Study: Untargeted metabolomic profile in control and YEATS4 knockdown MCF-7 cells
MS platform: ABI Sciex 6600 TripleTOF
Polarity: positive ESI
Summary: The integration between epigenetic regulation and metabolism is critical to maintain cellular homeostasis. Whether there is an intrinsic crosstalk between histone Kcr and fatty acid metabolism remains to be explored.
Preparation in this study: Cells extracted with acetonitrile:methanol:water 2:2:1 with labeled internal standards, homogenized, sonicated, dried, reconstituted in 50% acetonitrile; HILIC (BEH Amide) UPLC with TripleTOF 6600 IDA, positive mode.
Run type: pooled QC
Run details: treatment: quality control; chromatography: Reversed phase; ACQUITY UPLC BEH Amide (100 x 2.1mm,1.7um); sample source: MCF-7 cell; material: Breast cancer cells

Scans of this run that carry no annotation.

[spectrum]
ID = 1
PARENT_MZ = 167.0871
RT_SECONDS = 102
mz=150.060 int=59, mz=149.079 int=28, mz=122.064 int=88, mz=121.081 int=16, mz=104.053 int=16
mz=95.052 int=10, mz=94.068 int=100, mz=93.057 int=16, mz=80.054 int=21, mz=78.037 int=10
mz=77.046 int=16, mz=67.057 int=43, mz=56.052 int=10, mz=53.040 int=10

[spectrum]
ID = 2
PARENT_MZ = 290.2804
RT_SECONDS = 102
mz=290.279 int=58, mz=272.270 int=17, mz=242.253 int=100, mz=122.067 int=17, mz=118.089 int=17
mz=94.067 int=17, mz=88.078 int=26, mz=71.087 int=9, mz=67.055 int=9, mz=61.040 int=9
mz=58.064 int=9, mz=56.050 int=17, mz=51.024 int=9, mz=41.039 int=9

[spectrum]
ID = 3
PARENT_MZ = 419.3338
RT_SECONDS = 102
mz=242.255 int=67, mz=197.803 int=33, mz=184.083 int=33, mz=175.971 int=33, mz=173.953 int=67
mz=151.014 int=33, mz=149.032 int=67, mz=147.064 int=33, mz=145.074 int=33, mz=134.986 int=33
mz=118.956 int=33, mz=93.992 int=33, mz=71.090 int=100, mz=57.073 int=33

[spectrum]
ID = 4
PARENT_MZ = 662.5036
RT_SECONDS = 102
mz=521.474 int=100, mz=184.079 int=7

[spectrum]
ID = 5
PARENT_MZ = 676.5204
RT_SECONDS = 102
mz=676.523 int=34, mz=535.498 int=3, mz=184.081 int=100

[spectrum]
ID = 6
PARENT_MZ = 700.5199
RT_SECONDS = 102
mz=700.517 int=100, mz=698.373 int=1, mz=676.523 int=21, mz=641.445 int=30, mz=535.482 int=2
mz=517.438 int=10, mz=495.462 int=4, mz=450.314 int=1, mz=413.218 int=1, mz=281.056 int=1
mz=211.214 int=1, mz=184.077 int=34, mz=146.984 int=7, mz=86.099 int=5

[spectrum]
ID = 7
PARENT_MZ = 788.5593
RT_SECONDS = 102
mz=786.197 int=2, mz=700.514 int=17, mz=647.517 int=6, mz=641.445 int=6, mz=517.441 int=3
mz=495.459 int=2, mz=186.081 int=6, mz=185.084 int=15, mz=184.081 int=100

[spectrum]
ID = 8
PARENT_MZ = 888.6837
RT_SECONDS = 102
mz=888.689 int=31, mz=853.266 int=9, mz=788.634 int=100, mz=700.607 int=9, mz=617.592 int=9
mz=440.857 int=9, mz=254.115 int=4, mz=247.942 int=4, mz=238.082 int=4, mz=185.076 int=9
mz=184.079 int=46, mz=182.829 int=4, mz=174.812 int=4, mz=164.051 int=4

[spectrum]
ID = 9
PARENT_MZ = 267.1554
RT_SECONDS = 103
mz=267.153 int=20, mz=239.159 int=29, mz=237.144 int=26, mz=221.144 int=13, mz=209.150 int=36
mz=167.102 int=10, mz=139.103 int=16, mz=124.093 int=18, mz=123.083 int=41, mz=122.074 int=100
mz=98.989 int=21, mz=85.068 int=5, mz=81.048 int=56, mz=43.054 int=5

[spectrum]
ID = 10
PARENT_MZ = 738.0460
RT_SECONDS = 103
mz=738.039 int=15, mz=597.504 int=100, mz=596.502 int=4, mz=450.305 int=4, mz=313.285 int=7
mz=311.266 int=7, mz=271.236 int=3, mz=269.229 int=3, mz=267.155 int=3, mz=185.078 int=3
mz=184.085 int=14, mz=164.006 int=3, mz=136.082 int=3, mz=135.121 int=3

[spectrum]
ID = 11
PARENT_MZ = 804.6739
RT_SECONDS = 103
mz=786.599 int=10, mz=745.499 int=8, mz=738.536 int=6, mz=706.571 int=11, mz=650.571 int=4
mz=597.504 int=11, mz=595.812 int=4, mz=549.726 int=4, mz=549.505 int=4, mz=215.166 int=4
mz=185.076 int=4, mz=184.077 int=100, mz=171.128 int=4, mz=142.130 int=4

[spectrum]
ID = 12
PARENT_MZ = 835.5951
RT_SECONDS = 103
mz=817.583 int=4, mz=808.343 int=4, mz=804.583 int=12, mz=776.544 int=4, mz=757.141 int=4
mz=694.593 int=4, mz=678.538 int=4, mz=626.547 int=4, mz=538.084 int=4, mz=527.425 int=4
mz=358.084 int=4, mz=234.752 int=4, mz=185.084 int=13, mz=184.081 int=100

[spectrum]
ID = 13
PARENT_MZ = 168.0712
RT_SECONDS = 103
mz=168.072 int=2, mz=150.058 int=90, mz=122.064 int=59, mz=106.070 int=15, mz=94.069 int=100
mz=93.058 int=2, mz=79.057 int=7, mz=78.033 int=3, mz=77.043 int=5, mz=67.056 int=38
mz=65.039 int=5, mz=53.042 int=6

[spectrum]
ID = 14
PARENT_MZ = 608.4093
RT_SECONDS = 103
mz=547.346 int=11, mz=177.116 int=11, mz=150.058 int=73, mz=133.097 int=5, mz=122.064 int=39
mz=108.049 int=5, mz=106.069 int=26, mz=94.067 int=100, mz=93.061 int=11, mz=89.061 int=11
mz=77.041 int=5, mz=67.054 int=21, mz=65.041 int=5, mz=53.038 int=5

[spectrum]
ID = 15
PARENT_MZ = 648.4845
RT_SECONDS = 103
mz=631.369 int=24, mz=507.471 int=24, mz=381.416 int=12, mz=364.994 int=12, mz=344.115 int=12
mz=306.290 int=12, mz=231.253 int=12, mz=184.079 int=100, mz=173.133 int=12, mz=137.059 int=12
mz=133.092 int=12, mz=129.912 int=12, mz=99.046 int=12, mz=86.098 int=12

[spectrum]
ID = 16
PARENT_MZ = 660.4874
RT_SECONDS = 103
mz=631.376 int=9, mz=519.454 int=100, mz=507.462 int=9, mz=457.215 int=4, mz=440.887 int=4
mz=352.769 int=4, mz=348.065 int=4, mz=317.150 int=4, mz=311.266 int=9, mz=266.141 int=4
mz=196.225 int=4, mz=184.081 int=13, mz=84.902 int=4, mz=70.023 int=4

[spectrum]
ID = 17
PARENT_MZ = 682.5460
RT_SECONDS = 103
mz=544.407 int=6, mz=541.463 int=6, mz=535.938 int=6, mz=519.461 int=36, mz=502.730 int=6
mz=423.307 int=6, mz=418.294 int=6, mz=352.922 int=6, mz=187.089 int=18, mz=186.081 int=100
mz=185.080 int=36, mz=184.081 int=92, mz=175.141 int=6, mz=71.076 int=6

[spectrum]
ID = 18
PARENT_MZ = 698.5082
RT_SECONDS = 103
mz=698.507 int=100, mz=682.572 int=12, mz=639.421 int=25, mz=515.420 int=12, mz=394.777 int=12
mz=185.087 int=6, mz=184.077 int=39, mz=157.877 int=6, mz=146.993 int=6, mz=117.056 int=12
mz=96.893 int=12, mz=89.959 int=6, mz=86.104 int=6, mz=78.048 int=6

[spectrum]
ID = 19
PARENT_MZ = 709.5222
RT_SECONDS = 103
mz=698.488 int=10, mz=692.525 int=4, mz=639.432 int=4, mz=187.085 int=6, mz=186.083 int=24
mz=185.084 int=54, mz=184.077 int=100, mz=125.003 int=6, mz=86.098 int=4, mz=60.082 int=4

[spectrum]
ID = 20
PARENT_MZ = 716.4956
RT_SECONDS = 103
mz=709.582 int=4, mz=575.532 int=100, mz=184.079 int=18

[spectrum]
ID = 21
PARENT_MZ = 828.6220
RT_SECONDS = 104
mz=810.666 int=3, mz=716.543 int=21, mz=666.668 int=3, mz=657.422 int=3, mz=575.526 int=100
mz=573.753 int=3, mz=533.432 int=3, mz=292.753 int=3, mz=282.833 int=3, mz=184.081 int=6

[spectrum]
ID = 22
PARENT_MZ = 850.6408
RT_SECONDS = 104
mz=850.653 int=100, mz=833.537 int=26, mz=832.608 int=39, mz=817.567 int=26, mz=726.532 int=52
mz=687.663 int=26, mz=679.527 int=26, mz=575.522 int=64, mz=264.319 int=13, mz=246.778 int=13
mz=223.082 int=13, mz=204.972 int=13, mz=184.077 int=64, mz=177.088 int=13

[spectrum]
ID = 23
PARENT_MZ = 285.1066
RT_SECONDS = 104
mz=268.105 int=20, mz=257.087 int=20, mz=252.891 int=20, mz=242.102 int=40, mz=240.086 int=20
mz=235.891 int=20, mz=214.110 int=100, mz=205.073 int=20, mz=200.144 int=20, mz=196.893 int=17
mz=185.949 int=20, mz=175.096 int=20, mz=157.075 int=20, mz=146.045 int=20

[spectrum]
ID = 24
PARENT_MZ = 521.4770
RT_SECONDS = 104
mz=521.484 int=100, mz=211.210 int=50, mz=137.130 int=25, mz=133.082 int=25, mz=99.119 int=25
mz=97.102 int=50, mz=95.088 int=25, mz=89.063 int=75, mz=85.105 int=50, mz=83.086 int=25
mz=71.088 int=50, mz=69.071 int=50, mz=57.073 int=25, mz=44.936 int=25

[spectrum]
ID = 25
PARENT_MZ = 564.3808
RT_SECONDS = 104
mz=547.353 int=45, mz=503.304 int=23, mz=419.669 int=23, mz=285.161 int=23, mz=221.147 int=23
mz=177.114 int=66, mz=175.096 int=23, mz=133.092 int=89, mz=131.076 int=11, mz=120.859 int=11
mz=96.066 int=11, mz=89.059 int=100, mz=87.044 int=11, mz=45.037 int=23

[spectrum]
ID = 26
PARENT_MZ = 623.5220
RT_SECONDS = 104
mz=623.529 int=100, mz=421.389 int=33, mz=393.318 int=33, mz=385.470 int=33, mz=353.905 int=33
mz=337.272 int=33, mz=293.930 int=33, mz=189.153 int=33, mz=184.081 int=67, mz=135.118 int=33
mz=133.092 int=33, mz=109.104 int=33, mz=91.057 int=33, mz=89.061 int=33

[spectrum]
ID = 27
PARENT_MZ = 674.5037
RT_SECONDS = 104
mz=674.510 int=38, mz=643.340 int=10, mz=623.533 int=15, mz=533.478 int=32, mz=427.077 int=5
mz=391.317 int=5, mz=279.191 int=5, mz=184.077 int=100, mz=160.035 int=5, mz=113.849 int=5
mz=105.885 int=5, mz=86.098 int=5, mz=81.946 int=5, mz=56.895 int=5

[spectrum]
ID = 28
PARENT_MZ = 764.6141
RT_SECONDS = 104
mz=764.615 int=23, mz=732.575 int=5, mz=674.499 int=5, mz=640.306 int=5, mz=623.529 int=100
mz=621.594 int=5, mz=359.276 int=5, mz=339.311 int=7, mz=313.295 int=5, mz=243.216 int=5
mz=193.109 int=5, mz=186.083 int=7, mz=184.081 int=26, mz=101.090 int=2

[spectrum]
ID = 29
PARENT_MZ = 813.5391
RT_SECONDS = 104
mz=795.584 int=8, mz=788.650 int=100, mz=733.591 int=15, mz=728.556 int=15, mz=672.588 int=8
mz=547.862 int=8, mz=494.302 int=8, mz=452.330 int=8, mz=362.296 int=8, mz=361.293 int=8
mz=264.118 int=8, mz=185.087 int=11, mz=184.081 int=78, mz=126.845 int=8

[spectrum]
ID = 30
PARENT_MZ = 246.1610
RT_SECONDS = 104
mz=142.165 int=77, mz=99.031 int=31, mz=88.025 int=31, mz=86.993 int=61, mz=83.086 int=31
mz=81.074 int=61, mz=76.023 int=46, mz=74.009 int=31, mz=73.013 int=31, mz=69.073 int=31
mz=67.055 int=77, mz=61.012 int=46, mz=58.996 int=100, mz=57.070 int=31
